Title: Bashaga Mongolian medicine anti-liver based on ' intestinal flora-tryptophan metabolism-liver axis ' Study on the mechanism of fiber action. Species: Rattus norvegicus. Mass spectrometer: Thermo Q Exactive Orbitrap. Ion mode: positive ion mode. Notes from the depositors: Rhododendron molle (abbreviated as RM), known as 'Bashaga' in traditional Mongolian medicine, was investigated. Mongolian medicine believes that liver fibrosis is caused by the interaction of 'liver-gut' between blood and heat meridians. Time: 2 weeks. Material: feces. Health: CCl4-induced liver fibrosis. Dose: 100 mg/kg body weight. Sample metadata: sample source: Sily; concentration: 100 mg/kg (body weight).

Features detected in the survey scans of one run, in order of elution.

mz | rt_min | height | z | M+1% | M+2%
100.510 | 3.00 | 3.8e5 | - | - | -
139.075 | 3.00 | 3.2e5 | - | - | -
176.960 | 3.00 | 2.5e5 | - | - | -
260.113 | 3.00 | 2.3e5 | - | - | -
202.107 | 3.03 | 2.1e6 | - | - | -
265.155 | 3.03 | 1.9e6 | - | - | -
233.150 | 3.03 | 1.4e6 | - | - | -
118.065 | 3.03 | 1.1e6 | - | - | -
148.112 | 3.03 | 1.1e6 | - | - | -
315.064 | 3.03 | 9.6e5 | - | - | -
260.161 | 3.03 | 8.4e5 | - | - | -
149.060 | 3.03 | 8.4e5 | - | - | -
314.207 | 3.03 | 6.5e5 | - | - | -
178.991 | 3.03 | 6.2e5 | - | - | -
158.036 | 3.03 | 5.9e5 | - | - | -
103.055 | 3.03 | 5.9e5 | - | - | -
301.176 | 3.03 | 4.5e5 | - | - | -
242.150 | 3.03 | 4.5e5 | - | - | -
117.960 | 3.03 | 4.5e5 | - | - | -
338.171 | 3.03 | 3.9e5 | - | - | -
337.175 | 3.03 | 3.9e5 | - | - | -
355.150 | 3.03 | 3.9e5 | - | - | -
362.207 | 3.03 | 3.8e5 | - | - | -
219.113 | 3.03 | 3.7e5 | - | - | -
274.201 | 3.03 | 3.2e5 | - | - | -
213.160 | 3.03 | 3.0e5 | - | - | -
235.108 | 3.03 | 2.9e5 | - | - | -
308.160 | 3.03 | 2.5e5 | - | - | -
294.134 | 3.03 | 2.1e5 | - | - | -
255.134 | 3.07 | 2.1e6 | - | - | -
110.522 | 3.07 | 1.2e6 | - | - | -
184.097 | 3.07 | 1.1e6 | - | - | -
250.201 | 3.07 | 9.9e5 | - | - | -
339.191 | 3.07 | 9.5e5 | - | - | -
114.964 | 3.07 | 8.1e5 | - | - | -
267.170 | 3.07 | 6.1e5 | - | - | -
198.113 | 3.07 | 5.8e5 | - | - | -
236.128 | 3.07 | 5.6e5 | - | - | -
293.150 | 3.07 | 5.2e5 | - | - | -
218.093 | 3.07 | 5.2e5 | - | - | -
112.967 | 3.07 | 5.2e5 | - | - | -
362.171 | 3.07 | 4.6e5 | - | - | -
235.144 | 3.07 | 4.3e5 | - | - | -
228.069 | 3.07 | 4.2e5 | - | - | -
360.213 | 3.07 | 4.1e5 | - | - | -
183.077 | 3.07 | 4.1e5 | - | - | -
280.154 | 3.07 | 4.0e5 | - | - | -
155.070 | 3.07 | 3.4e5 | - | - | -
255.170 | 3.07 | 3.4e5 | - | - | -
291.134 | 3.07 | 3.0e5 | - | - | -
304.187 | 3.07 | 2.8e5 | - | - | -
215.092 | 3.07 | 2.6e5 | - | - | -
324.155 | 3.07 | 2.5e5 | - | - | -
197.081 | 3.07 | 2.3e5 | - | - | -
198.124 | 3.07 | 2.2e5 | - | - | -
257.186 | 3.10 | 1.3e6 | - | - | -
281.186 | 3.10 | 8.4e5 | - | - | -
140.071 | 3.10 | 8.0e5 | - | - | -
130.065 | 3.10 | 5.7e5 | - | - | -
305.150 | 3.10 | 4.9e5 | - | - | -
254.102 | 3.10 | 4.9e5 | - | - | -
264.160 | 3.10 | 4.6e5 | - | - | -
277.155 | 3.10 | 3.9e5 | - | - | -
302.207 | 3.10 | 3.5e5 | - | - | -
296.197 | 3.10 | 3.5e5 | - | - | -
156.102 | 3.10 | 3.4e5 | - | - | -
222.149 | 3.10 | 3.2e5 | - | - | -
348.192 | 3.10 | 2.8e5 | - | - | -
292.129 | 3.10 | 2.8e5 | - | - | -
226.071 | 3.10 | 2.7e5 | - | - | -
113.968 | 3.10 | 2.6e5 | - | - | -
123.041 | 3.10 | 2.3e5 | - | - | -
276.897 | 3.10 | 2.2e5 | - | - | -
305.171 | 3.14 | 1.8e6 | - | - | -
190.050 | 3.14 | 9.6e5 | - | - | -
282.181 | 3.14 | 3.5e5 | - | - | -
381.227 | 3.14 | 3.3e5 | - | - | -
250.144 | 3.14 | 2.7e5 | - | - | -
230.048 | 3.17 | 1.7e6 | - | - | -
319.165 | 3.17 | 1.5e6 | - | - | -
311.160 | 3.17 | 1.3e6 | - | - | -
383.182 | 3.17 | 7.3e5 | - | - | -
311.196 | 3.17 | 7.2e5 | - | - | -
183.102 | 3.17 | 5.7e5 | - | - | -
245.161 | 3.17 | 4.9e5 | - | - | -
285.181 | 3.17 | 4.6e5 | - | - | -
328.223 | 3.17 | 4.1e5 | - | - | -
555.318 | 3.17 | 3.9e5 | - | - | -
288.180 | 3.17 | 3.9e5 | - | - | -
262.165 | 3.17 | 2.7e5 | - | - | -
192.065 | 3.17 | 1.8e5 | - | - | -
385.176 | 3.21 | 2.1e6 | - | - | -
220.155 | 3.21 | 1.8e6 | - | - | -
234.124 | 3.21 | 1.8e6 | - | - | -
248.149 | 3.21 | 1.4e6 | - | - | -
171.993 | 3.21 | 1.4e6 | - | - | -
335.160 | 3.21 | 1.1e6 | - | - | -
190.134 | 3.21 | 1.0e6 | - | - | -
168.066 | 3.21 | 1.0e6 | - | - | -
249.160 | 3.21 | 9.5e5 | - | - | -
295.115 | 3.21 | 8.5e5 | - | - | -
260.103 | 3.21 | 8.4e5 | - | - | -
199.975 | 3.21 | 7.5e5 | - | - | -
134.097 | 3.21 | 6.9e5 | - | - | -
172.957 | 3.21 | 6.7e5 | - | - | -
281.022 | 3.21 | 6.6e5 | - | - | -
180.990 | 3.21 | 6.0e5 | - | - | -
321.181 | 3.21 | 5.2e5 | - | - | -
199.988 | 3.21 | 3.9e5 | - | - | -
307.165 | 3.21 | 3.8e5 | - | - | -
376.139 | 3.21 | 3.4e5 | - | - | -
337.140 | 3.21 | 3.2e5 | - | - | -
174.954 | 3.21 | 2.7e5 | - | - | -
253.027 | 3.21 | 2.4e5 | - | - | -
133.065 | 3.21 | 1.8e5 | - | - | -
125.060 | 3.21 | 1.6e5 | - | - | -
263.139 | 3.25 | 7.8e5 | - | - | -
115.076 | 3.25 | 4.1e5 | - | - | -
321.145 | 3.25 | 3.8e5 | - | - | -
280.082 | 3.25 | 2.8e5 | - | - | -
277.118 | 3.25 | 2.7e5 | - | - | -
377.145 | 3.32 | 1.1e6 | - | - | -
349.176 | 3.32 | 9.1e5 | - | - | -
388.254 | 3.32 | 5.6e5 | - | - | -
332.676 | 3.32 | 4.8e5 | - | - | -
247.108 | 3.32 | 4.3e5 | - | - | -
320.186 | 3.32 | 2.2e5 | - | - | -
366.202 | 3.32 | 1.8e5 | - | - | -
245.186 | 3.35 | 2.2e6 | - | - | -
349.012 | 3.35 | 1.3e6 | - | - | -
432.280 | 3.35 | 1.0e6 | - | - | -
158.523 | 3.35 | 8.2e5 | - | - | -
333.181 | 3.35 | 7.6e5 | - | - | -
248.139 | 3.35 | 7.2e5 | - | - | -
194.118 | 3.35 | 6.7e5 | - | - | -
257.001 | 3.35 | 6.6e5 | - | - | -
308.243 | 3.35 | 6.4e5 | - | - | -
229.097 | 3.35 | 5.7e5 | - | - | -
247.144 | 3.35 | 5.0e5 | - | - | -
251.175 | 3.35 | 4.6e5 | - | - | -
498.281 | 3.35 | 4.5e5 | - | - | -
355.223 | 3.35 | 4.3e5 | - | - | -
107.073 | 3.35 | 4.3e5 | - | - | -
529.230 | 3.35 | 4.2e5 | - | - | -
429.202 | 3.35 | 4.1e5 | - | - | -
313.163 | 3.35 | 3.5e5 | - | - | -
285.123 | 3.35 | 3.3e5 | - | - | -
308.186 | 3.35 | 2.6e5 | - | - | -
261.123 | 3.35 | 2.5e5 | - | - | -
359.229 | 3.35 | 2.4e5 | - | - | -
230.042 | 3.39 | 1.9e6 | - | - | -
134.060 | 3.39 | 1.8e6 | - | - | -
344.033 | 3.39 | 1.6e6 | - | - | -
459.212 | 3.39 | 1.5e6 | - | - | -
161.047 | 3.39 | 1.4e6 | - | - | -
138.055 | 3.39 | 1.3e6 | - | - | -
322.201 | 3.39 | 1.2e6 | - | - | -
161.012 | 3.39 | 1.2e6 | - | - | -
476.307 | 3.39 | 1.2e6 | - | - | -
279.170 | 3.39 | 1.2e6 | - | - | -
114.092 | 3.39 | 1.1e6 | - | - | -
354.145 | 3.39 | 9.7e5 | - | - | -
207.138 | 3.39 | 9.4e5 | - | - | -
144.044 | 3.39 | 8.0e5 | - | - | -
148.039 | 3.39 | 6.3e5 | - | - | -
248.165 | 3.39 | 6.0e5 | - | - | -
343.025 | 3.39 | 5.9e5 | - | - | -
315.168 | 3.39 | 5.7e5 | - | - | -
166.991 | 3.39 | 5.3e5 | - | - | -
283.202 | 3.39 | 4.8e5 | - | - | -
457.197 | 3.39 | 4.7e5 | - | - | -
342.202 | 3.39 | 4.3e5 | - | - | -
332.218 | 3.39 | 4.2e5 | - | - | -
236.165 | 3.39 | 4.1e5 | - | - | -
316.212 | 3.39 | 3.8e5 | - | - | -
338.207 | 3.39 | 3.8e5 | - | - | -
158.986 | 3.39 | 3.6e5 | - | - | -
211.144 | 3.39 | 3.4e5 | - | - | -
116.050 | 3.39 | 3.4e5 | - | - | -
288.171 | 3.39 | 3.3e5 | - | - | -
342.227 | 3.39 | 3.1e5 | - | - | -
323.197 | 3.39 | 3.0e5 | - | - | -
155.987 | 3.39 | 2.8e5 | - | - | -
345.145 | 3.39 | 2.5e5 | - | - | -
183.081 | 3.39 | 2.4e5 | - | - | -
336.191 | 3.39 | 2.4e5 | - | - | -
317.150 | 3.39 | 2.0e5 | - | - | -
225.149 | 3.42 | 1.1e6 | - | - | -
564.359 | 3.42 | 8.2e5 | - | - | -
155.991 | 3.42 | 7.1e5 | - | - | -
375.192 | 3.42 | 6.4e5 | - | - | -
344.254 | 3.42 | 6.1e5 | - | - | -
167.999 | 3.42 | 4.7e5 | - | - | -
367.248 | 3.42 | 4.6e5 | - | - | -
289.155 | 3.42 | 4.2e5 | - | - | -
381.191 | 3.42 | 3.7e5 | - | - | -
482.286 | 3.42 | 3.6e5 | - | - | -
308.222 | 3.42 | 3.4e5 | - | - | -
325.155 | 3.42 | 3.3e5 | - | - | -
338.196 | 3.42 | 3.0e5 | - | - | -
333.133 | 3.46 | 9.8e5 | - | - | -
232.191 | 3.46 | 8.8e5 | - | - | -
297.112 | 3.46 | 5.9e5 | - | - | -
392.218 | 3.46 | 5.1e5 | - | - | -
608.385 | 3.46 | 4.2e5 | - | - | -
313.118 | 3.46 | 3.9e5 | - | - | -
366.285 | 3.46 | 3.9e5 | - | - | -
178.050 | 3.46 | 3.1e5 | - | - | -
315.052 | 3.46 | 1.8e5 | - | - | -
253.180 | 3.50 | 2.1e6 | - | - | -
243.123 | 3.50 | 1.0e6 | - | - | -
197.081 | 3.50 | 7.0e5 | - | - | -
217.159 | 3.50 | 7.0e5 | - | - | -
637.286 | 3.50 | 6.8e5 | - | - | -
222.076 | 3.50 | 6.6e5 | - | - | -
283.115 | 3.50 | 5.8e5 | - | - | -
229.144 | 3.50 | 4.1e5 | - | - | -
282.134 | 3.50 | 3.7e5 | - | - | -
174.055 | 3.50 | 3.3e5 | - | - | -
176.071 | 3.50 | 2.5e5 | - | - | -
118.065 | 3.53 | 2.1e6 | - | - | -
165.983 | 3.53 | 2.0e6 | - | - | -
267.120 | 3.53 | 1.8e6 | - | - | -
411.285 | 3.53 | 1.8e6 | 1 | 22 | -
462.288 | 3.53 | 1.6e6 | - | - | -
181.122 | 3.53 | 1.6e6 | - | - | -
177.128 | 3.53 | 1.3e6 | - | - | -
144.175 | 3.53 | 1.3e6 | - | - | -
251.164 | 3.53 | 1.2e6 | - | - | -
475.339 | 3.53 | 9.3e5 | - | - | -
299.058 | 3.53 | 9.2e5 | - | - | -
566.427 | 3.53 | 9.2e5 | - | - | -
484.302 | 3.53 | 8.3e5 | - | - | -
149.096 | 3.53 | 8.1e5 | - | - | -
150.058 | 3.53 | 7.6e5 | - | - | -
149.133 | 3.53 | 7.0e5 | - | - | -
466.291 | 3.53 | 6.7e5 | - | - | -
409.270 | 3.53 | 6.0e5 | - | - | -
254.048 | 3.53 | 5.6e5 | - | - | -
347.113 | 3.53 | 5.5e5 | - | - | -
487.349 | 3.53 | 4.4e5 | - | - | -
269.137 | 3.53 | 4.3e5 | - | - | -
353.207 | 3.53 | 3.7e5 | - | - | -
378.239 | 3.53 | 3.7e5 | - | - | -
405.225 | 3.53 | 3.7e5 | - | - | -
150.027 | 3.53 | 3.4e5 | - | - | -
271.154 | 3.53 | 3.2e5 | - | - | -
351.191 | 3.53 | 3.2e5 | - | - | -
125.060 | 3.53 | 2.3e5 | - | - | -
155.107 | 3.53 | 2.0e5 | - | - | -
152.995 | 3.57 | 2.1e6 | - | - | -
814.577 | 3.57 | 2.1e6 | 1 | 52 | -
196.017 | 3.57 | 1.8e6 | - | - | -
340.259 | 3.57 | 1.7e6 | - | - | -
250.180 | 3.57 | 8.8e5 | - | - | -
417.157 | 3.57 | 7.2e5 | - | - | -
225.123 | 3.57 | 6.3e5 | - | - | -
385.220 | 3.57 | 5.9e5 | - | - | -
221.081 | 3.57 | 4.9e5 | - | - | -
223.133 | 3.57 | 4.7e5 | - | - | -
111.985 | 3.57 | 4.7e5 | - | - | -
252.159 | 3.57 | 4.6e5 | - | - | -
153.993 | 3.57 | 4.4e5 | - | - | -
153.011 | 3.57 | 3.9e5 | - | - | -
370.223 | 3.57 | 3.6e5 | - | - | -
177.091 | 3.57 | 3.6e5 | - | - | -
312.180 | 3.57 | 2.8e5 | - | - | -
429.246 | 3.57 | 2.7e5 | - | - | -
304.191 | 3.57 | 2.6e5 | - | - | -
415.267 | 3.57 | 2.4e5 | - | - | -
792.595 | 3.60 | 1.7e6 | 1 | 53 | -
611.344 | 3.60 | 1.3e6 | - | - | -
147.117 | 3.60 | 9.9e5 | - | - | -
256.118 | 3.60 | 5.0e5 | - | - | -
175.112 | 3.60 | 4.9e5 | - | - | -
167.107 | 3.60 | 4.2e5 | - | - | -
241.143 | 3.60 | 3.2e5 | - | - | -
509.886 | 3.64 | 1.7e6 | 2 | 68 | -
133.101 | 3.64 | 1.6e6 | 1 | 12 | -
401.160 | 3.64 | 8.1e5 | - | - | -
324.089 | 3.64 | 7.6e5 | - | - | -
225.112 | 3.64 | 7.4e5 | - | - | -
207.102 | 3.64 | 7.4e5 | - | - | -
191.070 | 3.64 | 7.0e5 | - | - | -
470.265 | 3.64 | 6.9e5 | - | - | -
266.139 | 3.64 | 6.6e5 | - | - | -
330.264 | 3.64 | 6.5e5 | - | - | -
227.164 | 3.64 | 5.4e5 | - | - | -
265.191 | 3.64 | 5.0e5 | - | - | -
365.253 | 3.64 | 4.2e5 | - | - | -
161.096 | 3.64 | 4.1e5 | - | - | -
283.154 | 3.64 | 4.1e5 | - | - | -
419.171 | 3.64 | 4.0e5 | - | - | -
191.143 | 3.64 | 3.1e5 | - | - | -
147.081 | 3.64 | 3.0e5 | - | - | -
165.128 | 3.64 | 2.9e5 | - | - | -
280.191 | 3.64 | 2.7e5 | - | - | -
387.236 | 3.64 | 2.6e5 | - | - | -
389.123 | 3.64 | 2.4e5 | - | - | -
181.978 | 3.64 | 2.3e5 | - | - | -
119.086 | 3.67 | 2.1e6 | - | - | -
110.522 | 3.67 | 1.7e6 | - | - | -
249.112 | 3.67 | 1.5e6 | - | - | -
450.296 | 3.67 | 1.4e6 | - | - | -
415.318 | 3.67 | 1.3e6 | 1 | 27 | -
380.116 | 3.67 | 1.3e6 | - | - | -
109.023 | 3.67 | 1.2e6 | - | - | -
269.175 | 3.67 | 1.2e6 | - | - | -
249.076 | 3.67 | 1.1e6 | - | - | -
179.107 | 3.67 | 1.1e6 | - | - | -
275.055 | 3.67 | 9.9e5 | - | - | -
131.086 | 3.67 | 9.5e5 | - | - | -
346.259 | 3.67 | 9.2e5 | - | - | -
209.154 | 3.67 | 9.2e5 | - | - | -
115.076 | 3.67 | 8.8e5 | - | - | -
625.360 | 3.67 | 8.6e5 | - | - | -
138.995 | 3.67 | 8.4e5 | - | - | -
239.164 | 3.67 | 7.9e5 | - | - | -
673.286 | 3.67 | 7.3e5 | - | - | -
151.112 | 3.67 | 7.2e5 | - | - | -
390.285 | 3.67 | 7.1e5 | - | - | -
165.091 | 3.67 | 7.1e5 | - | - | -
429.118 | 3.67 | 7.0e5 | - | - | -
279.159 | 3.67 | 6.6e5 | - | - | -
401.123 | 3.67 | 6.1e5 | - | - | -
363.217 | 3.67 | 5.8e5 | - | - | -
137.096 | 3.67 | 5.7e5 | - | - | -
265.144 | 3.67 | 5.4e5 | - | - | -
446.295 | 3.67 | 5.2e5 | - | - | -
195.994 | 3.67 | 5.1e5 | - | - | -
297.169 | 3.67 | 4.9e5 | - | - | -
379.306 | 3.67 | 4.5e5 | - | - | -
291.170 | 3.67 | 4.1e5 | - | - | -
155.070 | 3.67 | 4.0e5 | - | - | -
107.086 | 3.67 | 4.0e5 | - | - | -
163.148 | 3.67 | 3.9e5 | - | - | -
117.070 | 3.67 | 3.8e5 | - | - | -
223.097 | 3.67 | 3.7e5 | - | - | -
195.102 | 3.67 | 3.6e5 | - | - | -
153.091 | 3.67 | 3.6e5 | - | - | -
261.149 | 3.67 | 3.4e5 | - | - | -
214.217 | 3.67 | 3.3e5 | - | - | -
143.086 | 3.67 | 3.2e5 | - | - | -
129.070 | 3.67 | 2.8e5 | - | - | -
175.076 | 3.71 | 2.1e6 | - | - | -
191.082 | 3.71 | 1.9e6 | - | - | -
145.101 | 3.71 | 1.8e6 | - | - | -
341.102 | 3.71 | 1.6e6 | - | - | -
187.148 | 3.71 | 1.5e6 | - | - | -
231.138 | 3.71 | 1.4e6 | - | - | -
303.170 | 3.71 | 1.4e6 | - | - | -
237.149 | 3.71 | 1.0e6 | - | - | -
161.133 | 3.71 | 8.2e5 | - | - | -
235.133 | 3.71 | 7.8e5 | - | - | -
158.190 | 3.71 | 7.6e5 | - | - | -
255.159 | 3.71 | 7.4e5 | - | - | -
175.148 | 3.71 | 7.1e5 | - | - | -
293.186 | 3.71 | 6.1e5 | - | - | -
177.164 | 3.71 | 5.4e5 | - | - | -
185.133 | 3.71 | 5.3e5 | - | - | -
532.269 | 3.71 | 5.2e5 | - | - | -
371.113 | 3.71 | 5.1e5 | - | - | -
435.286 | 3.71 | 5.0e5 | - | - | -
350.241 | 3.71 | 4.6e5 | - | - | -
355.248 | 3.71 | 4.4e5 | - | - | -
271.096 | 3.71 | 4.2e5 | - | - | -
105.070 | 3.71 | 3.8e5 | - | - | -
347.185 | 3.71 | 3.0e5 | - | - | -
299.185 | 3.71 | 2.9e5 | - | - | -
108.023 | 3.71 | 2.4e5 | - | - | -
115.055 | 3.71 | 2.3e5 | - | - | -
331.118 | 3.74 | 1.0e6 | - | - | -
365.196 | 3.74 | 7.7e5 | - | - | -
361.165 | 3.74 | 6.3e5 | - | - | -
217.122 | 3.74 | 3.4e5 | - | - | -
591.318 | 3.78 | 1.5e6 | - | - | -
389.160 | 3.78 | 1.2e6 | - | - | -
313.237 | 3.78 | 1.1e6 | - | - | -
205.086 | 3.78 | 1.0e6 | - | - | -
253.143 | 3.78 | 8.1e5 | - | - | -
371.241 | 3.78 | 7.3e5 | - | - | -
416.337 | 3.78 | 7.0e5 | - | - | -
349.259 | 3.78 | 6.8e5 | - | - | -
448.280 | 3.78 | 5.0e5 | - | - | -
135.081 | 3.78 | 4.7e5 | - | - | -
128.050 | 3.78 | 4.5e5 | - | - | -
380.299 | 3.78 | 4.4e5 | - | - | -
329.211 | 3.78 | 4.3e5 | - | - | -
295.153 | 3.78 | 3.4e5 | - | - | -
348.144 | 3.81 | 2.2e6 | - | - | -
385.037 | 3.81 | 1.9e6 | - | - | -
439.317 | 3.81 | 1.9e6 | 1 | 24 | -
177.055 | 3.81 | 1.6e6 | - | - | -
149.060 | 3.81 | 1.3e6 | - | - | -
426.063 | 3.81 | 1.2e6 | - | - | -
208.097 | 3.81 | 1.0e6 | - | - | -
331.248 | 3.81 | 7.9e5 | - | - | -
307.191 | 3.81 | 7.4e5 | - | - | -
452.323 | 3.81 | 7.1e5 | - | - | -
195.065 | 3.81 | 6.6e5 | - | - | -
